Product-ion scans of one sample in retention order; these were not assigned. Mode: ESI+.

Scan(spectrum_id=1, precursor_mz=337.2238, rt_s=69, Mz=[115.104, 143.063, 189.050, 190.046, 193.073, 203.054, 205.073, 206.086, 221.067, 231.050, 232.049, 238.057, 249.061, 250.046, 267.049, 268.031], rel_int=[65, 278, 762, 99, 22, 27, 999, 142, 168, 238, 31, 24, 322, 62, 804, 141])

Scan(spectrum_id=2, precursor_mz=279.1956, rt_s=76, Mz=[111.042, 133.145, 135.116, 148.976, 151.104, 163.089, 165.075, 173.147, 179.216, 180.119, 190.053, 195.116, 196.928, 200.981, 205.015, 207.076, 208.120, 210.022, 219.017, 219.969, 223.928, 225.120, 233.012, 234.069, 235.150, 238.012, 241.991, 243.222, 243.928, 245.232, 246.960, 260.071, 260.933, 261.191, 263.218, 276.846], rel_int=[194, 91, 103, 408, 123, 149, 112, 98, 97, 222, 91, 291, 135, 109, 233, 102, 123, 138, 690, 90, 135, 107, 154, 174, 242, 178, 200, 186, 92, 290, 225, 999, 174, 396, 284, 145])

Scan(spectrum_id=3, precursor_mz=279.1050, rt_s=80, Mz=[109.100, 111.147, 123.022, 135.117, 139.118, 151.116, 154.147, 175.147, 176.897, 181.084, 182.073, 183.022, 189.929, 201.064, 204.914, 208.116, 215.072, 217.143, 219.027, 219.965, 231.994, 233.030, 233.251, 235.116, 236.007, 237.178, 249.801, 250.903, 258.803, 259.170, 260.017, 260.099, 260.974, 261.305, 262.065, 264.772], rel_int=[119, 183, 218, 257, 117, 114, 154, 113, 142, 155, 354, 106, 127, 850, 152, 104, 124, 295, 864, 141, 98, 197, 102, 320, 162, 114, 98, 188, 122, 336, 999, 135, 411, 232, 617, 108])

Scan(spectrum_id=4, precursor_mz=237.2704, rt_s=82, Mz=[118.077, 131.064, 132.000, 135.968, 147.146, 149.966, 159.110, 161.137, 165.052, 165.944, 173.103, 174.050, 177.055, 178.021, 188.241, 190.104, 190.865, 191.091, 192.010, 192.905, 195.068, 196.071, 201.922, 202.975, 204.052, 206.051, 207.012, 207.997, 208.196, 210.036, 213.797, 218.135, 219.017, 219.938, 220.098], rel_int=[415, 155, 80, 44, 43, 201, 52, 65, 519, 39, 460, 44, 679, 147, 111, 264, 58, 170, 204, 63, 798, 262, 41, 113, 109, 914, 999, 117, 79, 68, 170, 278, 901, 206, 59])

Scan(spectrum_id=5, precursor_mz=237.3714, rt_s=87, Mz=[115.084, 117.956, 118.135, 121.116, 132.053, 135.116, 149.148, 150.990, 159.111, 165.090, 166.052, 173.014, 174.209, 177.039, 177.997, 181.147, 188.237, 190.167, 190.994, 192.014, 193.077, 195.058, 196.008, 201.178, 206.045, 207.056, 209.245, 216.209, 218.097, 219.104, 220.096], rel_int=[65, 158, 174, 81, 79, 99, 43, 47, 114, 788, 39, 439, 44, 455, 70, 91, 50, 205, 170, 211, 51, 999, 53, 42, 892, 633, 46, 46, 568, 540, 447])

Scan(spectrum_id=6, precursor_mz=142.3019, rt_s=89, Mz=[123.952, 124.065], rel_int=[999, 258])

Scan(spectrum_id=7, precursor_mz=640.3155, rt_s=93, Mz=[196.093, 197.103, 214.133, 215.178, 292.274, 302.977, 350.179, 384.082, 427.151, 458.022, 527.227, 527.351, 527.807, 528.216, 539.367, 571.991, 575.024, 575.749, 576.137, 581.826, 583.198, 584.705, 592.963, 593.713, 595.830, 596.549, 600.866, 612.288, 613.191, 614.577, 617.772, 620.680, 621.921, 623.130, 629.424, 633.802], rel_int=[999, 129, 460, 116, 80, 160, 101, 105, 228, 110, 296, 87, 108, 95, 100, 82, 86, 114, 288, 169, 118, 81, 212, 219, 121, 86, 110, 95, 177, 92, 93, 196, 166, 79, 112, 103])

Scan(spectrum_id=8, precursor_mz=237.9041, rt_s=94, Mz=[109.149, 115.093, 118.062, 125.147, 137.067, 150.180, 150.991, 163.959, 165.035, 172.993, 174.164, 176.084, 176.984, 178.134, 190.162, 191.178, 192.035, 195.015, 201.110, 202.047, 206.037, 207.055, 207.896, 213.953, 218.075, 218.973, 219.159, 220.029, 221.114, 234.803], rel_int=[23, 22, 84, 52, 85, 69, 36, 39, 127, 60, 56, 26, 145, 42, 100, 50, 176, 34, 66, 55, 999, 139, 30, 59, 604, 419, 95, 156, 81, 28])

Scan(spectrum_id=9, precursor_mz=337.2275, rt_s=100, Mz=[115.077, 143.056, 144.093, 189.036, 190.042, 193.082, 203.078, 204.068, 205.088, 206.085, 221.083, 222.068, 231.075, 232.018, 234.029, 247.939, 249.062, 250.062, 267.046, 268.042, 292.033, 307.958, 318.169, 319.088], rel_int=[51, 201, 38, 699, 107, 33, 43, 30, 999, 162, 240, 31, 280, 42, 45, 26, 299, 41, 720, 126, 112, 22, 28, 45])

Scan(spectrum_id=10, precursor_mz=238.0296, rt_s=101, Mz=[118.056, 135.053, 145.178, 149.115, 149.928, 153.091, 162.866, 163.197, 167.180, 176.071, 177.034, 177.834, 190.133, 191.147, 192.109, 192.990, 194.040, 195.026, 201.141, 205.027, 206.058, 207.064, 207.921, 209.087, 218.120, 219.030, 219.983, 220.990, 222.928], rel_int=[60, 130, 67, 29, 22, 73, 60, 36, 127, 55, 99, 36, 121, 82, 204, 34, 60, 69, 165, 34, 999, 67, 74, 47, 286, 404, 343, 132, 43])

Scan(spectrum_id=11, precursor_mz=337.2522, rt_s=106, Mz=[115.057, 143.061, 144.040, 189.045, 190.018, 193.156, 203.064, 205.110, 206.056, 213.132, 221.060, 222.048, 231.017, 232.012, 234.007, 249.039, 250.008, 267.067, 268.052, 292.087, 293.103, 318.934], rel_int=[33, 291, 58, 842, 63, 35, 61, 987, 157, 20, 154, 27, 293, 21, 28, 351, 77, 999, 136, 91, 25, 24])

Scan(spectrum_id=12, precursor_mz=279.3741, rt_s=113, Mz=[105.010, 111.028, 114.989, 137.181, 139.106, 149.021, 160.990, 169.022, 176.989, 178.004, 179.982, 200.997, 203.021, 204.106, 208.126, 216.779, 219.056, 219.885, 220.930, 230.928, 232.023, 235.004, 244.166, 245.216, 247.178, 252.147, 257.904, 260.051, 260.966, 261.152, 261.864, 262.045, 263.147, 263.896, 264.959, 275.775], rel_int=[129, 102, 149, 120, 257, 109, 94, 220, 130, 200, 125, 320, 267, 137, 286, 149, 999, 376, 105, 150, 109, 108, 132, 157, 126, 197, 198, 944, 348, 130, 124, 240, 106, 426, 142, 100])

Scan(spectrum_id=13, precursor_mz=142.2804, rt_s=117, Mz=[113.083, 114.052, 122.989, 124.117], rel_int=[146, 223, 225, 999])

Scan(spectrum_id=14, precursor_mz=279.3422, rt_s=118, Mz=[130.053, 133.127, 145.064, 147.990, 149.077, 158.963, 164.012, 166.915, 180.106, 205.959, 206.183, 210.241, 217.929, 219.073, 219.968, 232.036, 234.023, 234.993, 243.023, 245.180, 248.053, 249.741, 260.036, 261.106, 261.849, 262.081, 263.193, 263.995, 265.928, 267.305, 268.772, 276.711], rel_int=[136, 85, 77, 90, 200, 112, 367, 101, 420, 84, 102, 147, 107, 999, 673, 122, 182, 71, 77, 291, 74, 215, 342, 418, 265, 96, 177, 163, 86, 81, 121, 164])

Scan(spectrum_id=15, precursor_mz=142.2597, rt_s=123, Mz=[125.092], rel_int=[999])

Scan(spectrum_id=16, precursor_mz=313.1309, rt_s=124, Mz=[109.079, 123.113, 138.910, 187.084, 198.119, 207.022, 211.991, 223.122, 225.991, 226.928, 236.067, 237.945, 238.852, 239.049, 240.272, 246.116, 248.888, 257.209, 259.959, 261.147, 266.271, 269.956, 271.696, 277.178, 277.866, 284.105, 293.214, 293.893, 294.055, 295.103, 295.346, 296.001, 296.289, 296.962, 301.866, 302.960], rel_int=[178, 605, 352, 290, 403, 223, 178, 987, 391, 270, 299, 303, 440, 337, 245, 475, 237, 784, 342, 194, 230, 574, 173, 177, 363, 392, 847, 408, 263, 501, 176, 999, 568, 350, 226, 226])

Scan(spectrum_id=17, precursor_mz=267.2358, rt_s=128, Mz=[137.084, 143.057, 187.084, 188.994, 190.019, 193.053, 202.980, 205.104, 206.075, 206.959, 211.928, 220.077, 221.054, 221.242, 221.901, 222.083, 231.142, 236.053, 240.112, 247.200, 248.016, 249.045, 249.994, 253.925], rel_int=[53, 454, 67, 999, 151, 38, 29, 622, 120, 27, 30, 24, 113, 93, 33, 30, 53, 22, 49, 85, 101, 485, 79, 21])

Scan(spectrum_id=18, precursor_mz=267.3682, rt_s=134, Mz=[117.147, 124.897, 135.116, 143.016, 144.001, 148.959, 151.085, 157.115, 180.022, 189.046, 189.996, 191.022, 193.021, 202.995, 205.081, 206.075, 207.147, 208.053, 213.004, 220.002, 221.074, 221.923, 224.053, 225.991, 231.019, 232.031, 238.052, 239.116, 245.305, 246.115, 248.131, 248.998, 249.855, 250.101, 251.211, 255.866], rel_int=[24, 34, 24, 339, 54, 46, 29, 29, 24, 999, 106, 58, 62, 29, 733, 155, 28, 33, 25, 59, 64, 61, 39, 29, 43, 31, 44, 22, 22, 26, 163, 311, 113, 154, 40, 29])

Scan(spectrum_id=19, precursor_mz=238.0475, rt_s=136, Mz=[105.079, 111.053, 118.048, 124.053, 133.048, 135.055, 141.021, 144.959, 145.178, 147.063, 159.104, 161.086, 162.207, 163.015, 170.022, 173.147, 175.101, 177.093, 178.019, 179.040, 191.102, 192.006, 194.035, 195.006, 201.114, 202.095, 203.034, 206.054, 207.057, 207.252, 213.888, 218.064, 219.124, 220.054, 221.013, 228.897], rel_int=[40, 33, 292, 37, 72, 167, 31, 47, 57, 35, 101, 76, 128, 162, 51, 78, 99, 78, 110, 96, 69, 191, 98, 170, 488, 157, 258, 932, 126, 50, 36, 199, 999, 138, 539, 36])

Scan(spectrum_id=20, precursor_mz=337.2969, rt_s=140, Mz=[115.121, 143.085, 144.095, 189.044, 190.045, 193.146, 203.061, 205.082, 206.103, 221.083, 231.088, 232.047, 249.068, 250.070, 267.047, 268.058, 291.973, 319.140, 320.030], rel_int=[37, 278, 24, 737, 59, 30, 29, 999, 176, 163, 195, 44, 396, 75, 674, 117, 22, 80, 33])

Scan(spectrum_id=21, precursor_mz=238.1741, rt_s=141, Mz=[117.982, 123.148, 125.146, 132.022, 133.080, 135.866, 147.115, 148.084, 149.115, 163.115, 165.176, 169.991, 173.086, 177.060, 180.990, 191.205, 192.054, 193.054, 193.213, 194.021, 194.983, 201.052, 201.129, 202.146, 206.025, 207.022, 213.852, 215.864, 216.959, 218.139, 219.200, 220.066, 221.028, 221.991, 222.928, 227.062], rel_int=[66, 82, 34, 84, 95, 76, 43, 60, 53, 32, 52, 66, 119, 56, 27, 161, 90, 31, 31, 62, 101, 134, 26, 24, 999, 132, 39, 28, 27, 68, 357, 66, 495, 42, 78, 44])

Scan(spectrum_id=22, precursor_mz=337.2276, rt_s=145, Mz=[115.066, 143.060, 189.024, 190.045, 203.053, 205.086, 206.097, 221.065, 222.044, 231.090, 232.074, 249.061, 250.092, 266.157, 267.040, 268.061, 318.085], rel_int=[46, 251, 723, 92, 62, 999, 193, 160, 24, 197, 27, 292, 83, 25, 799, 112, 25])

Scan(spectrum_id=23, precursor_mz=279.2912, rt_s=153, Mz=[120.022, 145.178, 147.129, 149.053, 151.082, 164.178, 179.041, 180.928, 182.084, 189.084, 191.998, 201.039, 205.026, 216.097, 219.021, 220.082, 220.897, 226.022, 229.929, 234.996, 236.181, 238.835, 242.005, 245.186, 250.053, 251.017, 254.241, 256.084, 259.995, 260.872, 261.097, 262.108, 263.087, 263.264, 269.022, 275.178], rel_int=[96, 109, 91, 459, 146, 106, 131, 178, 104, 118, 162, 121, 135, 153, 999, 403, 193, 98, 161, 225, 107, 121, 239, 601, 170, 246, 87, 184, 126, 203, 532, 635, 284, 160, 192, 116])

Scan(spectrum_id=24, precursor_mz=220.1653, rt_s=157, Mz=[105.102, 109.138, 124.147, 125.156, 133.009, 135.176, 158.032, 161.092, 162.061, 163.096, 173.042, 174.965, 177.104, 178.095, 184.124, 186.112, 187.871, 191.138, 200.040, 201.083, 202.125, 203.113, 203.896], rel_int=[66, 43, 23, 54, 41, 27, 29, 551, 74, 123, 40, 38, 39, 34, 24, 98, 29, 65, 22, 105, 999, 208, 20])

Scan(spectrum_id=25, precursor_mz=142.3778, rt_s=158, Mz=[123.116, 124.055], rel_int=[999, 899])

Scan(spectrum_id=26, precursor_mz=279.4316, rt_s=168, Mz=[131.025, 147.117, 149.026, 151.147, 153.088, 167.066, 181.147, 183.023, 190.897, 193.178, 197.098, 204.161, 207.909, 208.139, 209.085, 215.099, 219.044, 219.945, 224.085, 232.088, 234.999, 236.896, 238.018, 243.021, 243.277, 245.161, 246.990, 249.778, 250.119, 251.960, 253.998, 260.089, 261.163, 262.127, 263.176, 264.041], rel_int=[74, 207, 194, 132, 148, 169, 121, 72, 87, 104, 206, 129, 161, 134, 105, 79, 999, 269, 120, 98, 172, 116, 201, 150, 95, 118, 83, 141, 126, 106, 82, 672, 316, 302, 160, 206])

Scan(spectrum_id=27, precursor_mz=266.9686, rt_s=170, Mz=[134.116, 137.063, 143.071, 165.178, 179.058, 180.115, 181.196, 189.023, 190.152, 203.101, 205.070, 206.041, 207.101, 208.149, 219.022, 219.264, 220.110, 221.009, 223.098, 229.024, 230.172, 231.048, 234.210, 235.256, 237.083, 239.123, 243.924, 245.120, 247.087, 248.010, 249.013, 249.151, 249.871, 250.154, 250.990, 253.898], rel_int=[33, 88, 556, 39, 84, 35, 31, 999, 38, 46, 679, 95, 37, 53, 59, 52, 47, 115, 501, 33, 69, 128, 44, 56, 47, 33, 40, 39, 205, 223, 567, 210, 119, 64, 39, 41])

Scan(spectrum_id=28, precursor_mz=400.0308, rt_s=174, Mz=[236.000, 267.965, 323.010, 364.017, 380.081, 381.038, 382.036, 383.019, 384.038, 398.239], rel_int=[28, 58, 77, 31, 63, 723, 999, 152, 118, 20])

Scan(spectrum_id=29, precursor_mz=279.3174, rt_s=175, Mz=[105.053, 113.084, 123.084, 130.896, 141.084, 147.116, 149.106, 159.022, 166.989, 170.991, 175.188, 178.990, 180.125, 181.145, 191.178, 193.073, 194.116, 195.022, 200.977, 202.997, 203.959, 219.020, 219.970, 222.022, 226.016, 242.084, 243.004, 245.209, 248.068, 251.008, 253.770, 260.020, 261.047, 262.115, 263.123], rel_int=[83, 130, 87, 80, 80, 150, 208, 347, 102, 108, 186, 100, 303, 184, 221, 233, 176, 109, 158, 84, 95, 999, 153, 83, 196, 90, 111, 105, 110, 311, 123, 472, 297, 247, 449])

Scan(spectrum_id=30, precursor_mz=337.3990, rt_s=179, Mz=[115.075, 143.052, 144.026, 189.046, 190.044, 193.045, 203.082, 205.103, 206.043, 221.069, 231.046, 232.035, 249.055, 250.083, 267.057, 268.059, 309.073, 318.055, 319.118, 320.238], rel_int=[54, 268, 28, 669, 104, 36, 28, 999, 180, 112, 284, 25, 244, 66, 779, 100, 23, 21, 40, 31])

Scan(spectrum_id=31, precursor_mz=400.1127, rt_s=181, Mz=[207.967, 232.177, 236.103, 256.150, 266.009, 268.007, 268.985, 272.022, 282.990, 296.959, 308.077, 311.223, 320.010, 323.067, 327.178, 347.335, 352.966, 353.938, 354.774, 363.984, 367.115, 368.194, 369.003, 370.077, 372.053, 380.202, 380.702, 381.082, 382.025, 382.678, 383.040, 383.132, 384.054, 386.867, 389.838, 398.227], rel_int=[33, 45, 34, 38, 32, 52, 32, 35, 30, 32, 67, 30, 48, 112, 49, 54, 79, 52, 37, 68, 50, 44, 49, 30, 43, 39, 55, 845, 999, 31, 186, 38, 201, 51, 40, 89])

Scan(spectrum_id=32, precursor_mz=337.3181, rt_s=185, Mz=[115.100, 143.082, 144.063, 188.998, 190.040, 193.166, 203.095, 205.109, 206.051, 221.059, 231.058, 232.041, 247.961, 249.046, 249.984, 253.114, 267.058, 268.048, 314.878, 319.077, 320.137], rel_int=[49, 257, 45, 652, 89, 27, 36, 999, 161, 103, 247, 43, 37, 371, 95, 28, 797, 114, 27, 38, 31])

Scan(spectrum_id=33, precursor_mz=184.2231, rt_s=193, Mz=[124.091, 125.021, 128.089, 129.136, 142.096, 142.963, 165.122, 166.146], rel_int=[172, 30, 408, 37, 999, 47, 44, 51])

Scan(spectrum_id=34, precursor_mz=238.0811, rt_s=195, Mz=[118.068, 121.151, 123.057, 124.851, 133.072, 135.090, 148.988, 152.084, 159.140, 161.160, 163.084, 175.180, 176.027, 176.949, 178.026, 179.085, 182.146, 191.087, 192.080, 193.084, 201.104, 203.134, 204.009, 205.022, 206.050, 207.065, 209.893, 212.115, 217.897, 218.030, 219.124, 219.954, 220.177, 221.017, 221.198, 227.053], rel_int=[147, 69, 31, 48, 64, 58, 37, 31, 115, 167, 37, 57, 70, 124, 33, 36, 37, 142, 87, 116, 226, 129, 37, 52, 999, 68, 56, 44, 121, 57, 539, 103, 34, 278, 77, 31])

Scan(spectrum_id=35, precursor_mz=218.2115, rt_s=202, Mz=[109.117, 119.145, 128.147, 143.104, 147.048, 156.102, 157.136, 159.192, 161.151, 163.115, 166.057, 171.073, 175.148, 184.059, 185.071, 189.068, 190.110, 198.078, 199.096, 199.983, 200.840, 201.155, 203.240, 216.084], rel_int=[30, 33, 22, 22, 38, 280, 186, 88, 60, 51, 79, 40, 46, 999, 356, 54, 38, 895, 336, 46, 46, 282, 22, 30])

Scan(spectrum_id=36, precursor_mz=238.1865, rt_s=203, Mz=[106.985, 111.084, 119.078, 121.015, 137.178, 147.083, 161.053, 165.084, 175.035, 176.086, 177.191, 179.053, 181.047, 189.084, 191.048, 192.025, 192.897, 194.100, 194.929, 195.182, 196.013, 200.210, 201.120, 206.025, 207.068, 208.115, 208.962, 210.033, 211.183, 215.959, 218.034, 219.159, 220.112, 221.007, 221.265, 236.040], rel_int=[30, 30, 111, 52, 27, 28, 104, 35, 51, 33, 70, 79, 24, 43, 101, 121, 57, 40, 40, 48, 46, 25, 237, 784, 130, 31, 65, 23, 35, 43, 121, 999, 629, 33, 44, 60])

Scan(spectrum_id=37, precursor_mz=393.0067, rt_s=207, Mz=[204.078, 216.062, 217.059, 268.142, 300.079, 301.067, 333.087, 343.039, 361.077, 362.086, 373.161, 374.096, 375.064, 376.097], rel_int=[21, 342, 32, 40, 999, 225, 82, 70, 277, 56, 23, 28, 391, 81])

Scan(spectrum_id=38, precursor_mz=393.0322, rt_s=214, Mz=[149.022, 151.053, 183.033, 209.082, 216.028, 217.036, 218.103, 251.172, 267.132, 268.144, 269.153, 278.822, 279.114, 280.036, 289.084, 300.056, 301.047, 306.077, 323.255, 333.094, 333.912, 343.065, 344.072, 346.019, 347.263, 355.023, 359.126, 360.040, 361.050, 363.155, 373.073, 374.054, 375.099, 375.806, 376.139, 390.973], rel_int=[237, 74, 81, 73, 344, 68, 63, 98, 82, 430, 142, 55, 139, 59, 62, 999, 253, 156, 68, 294, 55, 92, 106, 68, 74, 80, 81, 60, 337, 77, 163, 359, 678, 56, 210, 79])

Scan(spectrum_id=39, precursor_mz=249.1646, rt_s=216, Mz=[115.084, 127.150, 129.059, 131.079, 143.061, 157.108, 158.997, 160.109, 164.123, 165.142, 171.117, 173.106, 174.016, 175.063, 180.084, 187.110, 188.037, 189.065, 190.014, 193.067, 201.120, 202.887, 203.054, 204.087, 207.003, 218.090, 219.062, 219.904, 221.077, 226.814, 229.119, 230.108, 231.050, 231.842, 232.071, 233.016], rel_int=[77, 123, 57, 262, 57, 135, 170, 105, 57, 51, 52, 138, 129, 49, 112, 610, 164, 556, 141, 69, 73, 109, 50, 155, 102, 166, 89, 50, 777, 110, 59, 230, 999, 140, 269, 58])

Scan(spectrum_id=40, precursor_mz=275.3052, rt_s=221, Mz=[103.099, 111.144, 119.106, 121.109, 136.145, 137.081, 139.048, 141.111, 144.115, 146.113, 147.107, 154.161, 157.089, 159.123, 161.148, 164.092, 165.111, 182.095, 183.076, 184.103, 189.067, 190.054, 197.102, 200.107, 201.151, 207.088, 208.037, 213.094, 225.075, 226.091, 243.071, 244.085, 254.902, 256.056, 257.041, 257.928], rel_int=[51, 59, 38, 33, 26, 82, 83, 233, 65, 25, 64, 110, 176, 111, 51, 238, 312, 931, 91, 26, 43, 62, 41, 961, 57, 228, 252, 24, 450, 84, 999, 90, 24, 39, 59, 55])

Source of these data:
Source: Fungi
Instrument: amaZon X
Preparation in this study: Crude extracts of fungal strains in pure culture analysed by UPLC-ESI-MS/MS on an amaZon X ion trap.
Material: crude extract of pure fungal culture
Method: UPLC-ESI-MS/MS, amaZon X
Setting: root endosphere isolate
Dataset: Metabolomics-based chemotaxonomy of root endophytic fungi - UPLC-ESI-MS/MS dataset
Accession: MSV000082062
